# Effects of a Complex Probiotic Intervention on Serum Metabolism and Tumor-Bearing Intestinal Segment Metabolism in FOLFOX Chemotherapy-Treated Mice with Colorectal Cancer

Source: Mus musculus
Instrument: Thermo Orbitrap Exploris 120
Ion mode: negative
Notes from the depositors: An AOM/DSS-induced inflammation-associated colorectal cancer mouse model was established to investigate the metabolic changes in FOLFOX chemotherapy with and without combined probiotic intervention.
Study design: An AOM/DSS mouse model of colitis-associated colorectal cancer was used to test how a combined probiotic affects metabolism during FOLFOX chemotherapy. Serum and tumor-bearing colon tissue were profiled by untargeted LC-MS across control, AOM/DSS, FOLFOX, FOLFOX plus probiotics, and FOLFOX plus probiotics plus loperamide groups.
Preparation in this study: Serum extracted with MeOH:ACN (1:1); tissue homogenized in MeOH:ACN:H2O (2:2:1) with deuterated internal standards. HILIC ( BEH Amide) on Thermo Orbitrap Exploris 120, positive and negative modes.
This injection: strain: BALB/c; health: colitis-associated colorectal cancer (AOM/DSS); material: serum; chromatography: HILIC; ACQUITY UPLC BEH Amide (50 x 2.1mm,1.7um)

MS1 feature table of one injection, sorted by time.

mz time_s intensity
781.005 78 1.0e5
908.674 78 9.9e4
257.077 78 4.5e5
293.053 78 2.6e5
893.003 78 1.1e5
906.004 78 9.2e4
644.324 78 8.8e4
1050.014 79 6.6e5
1049.349 79 3.5e5
927.007 79 2.4e5
766.666 79 2.1e5
731.498 79 2.0e5
553.323 79 1.6e5
292.069 79 1.3e5
929.670 79 1.2e5
1131.516 79 9.7e4
1081.510 79 8.5e4
1033.346 79 7.7e4
947.250 80 1.9e5
980.341 80 1.6e5
924.344 80 1.2e5
1146.764 80 1.2e5
515.325 80 1.1e5
1183.022 80 9.2e4
1016.010 80 5.3e5
731.997 80 3.1e5
189.066 80 1.8e5
1050.514 80 1.7e5
838.746 80 1.5e5
588.659 80 1.4e5
782.503 80 1.3e5
933.753 80 1.3e5
1169.769 80 1.2e5
1079.261 80 1.0e5
906.752 80 1.0e5
728.502 80 9.3e4
1014.680 81 4.6e5
949.000 81 1.1e5
1047.352 81 1.1e5
1102.019 81 8.8e4
730.000 82 3.6e5
1144.767 82 1.5e5
331.478 82 1.1e5
1156.520 82 9.4e4
1017.341 82 4.1e5
1013.010 82 1.5e5
979.010 82 1.3e5
930.008 82 1.1e5
1091.267 82 1.0e5
1078.013 83 2.4e5
1104.015 83 1.9e5
1172.765 83 1.7e5
920.003 83 1.5e5
553.989 83 1.1e5
771.250 83 1.0e5
1184.020 83 9.2e4
182.949 83 8.5e4
851.254 83 8.1e4
947.337 84 1.2e5
1107.511 84 1.0e5
230.050 84 8.8e4
127.943 84 7.9e4
918.007 84 2.5e5
125.946 84 2.2e5
1011.261 84 2.2e5
945.340 84 2.0e5
550.659 84 9.5e4
1033.013 85 3.6e5
916.508 85 2.1e5
1076.516 85 2.1e5
942.261 85 1.3e5
678.993 85 1.0e5
339.208 85 8.1e4
838.502 86 3.9e5
945.256 86 2.9e5
943.758 86 2.4e5
123.949 86 2.3e5
1051.511 86 2.1e5
1036.341 86 1.9e5
948.501 86 1.8e5
1064.264 86 1.6e5
942.677 86 1.4e5
902.259 86 1.3e5
838.748 86 1.0e5
908.006 86 9.2e4
943.010 86 7.1e5
87.972 86 5.3e5
1014.013 86 3.8e5
1048.017 86 2.5e5
930.259 86 2.4e5
1009.761 86 2.0e5
1170.269 86 1.9e5
163.039 86 1.7e5
841.332 86 1.7e5
500.985 86 1.2e5
251.077 86 1.2e5
313.237 86 1.1e5
1090.267 86 1.0e5
463.986 86 8.2e4
229.047 87 1.0e6
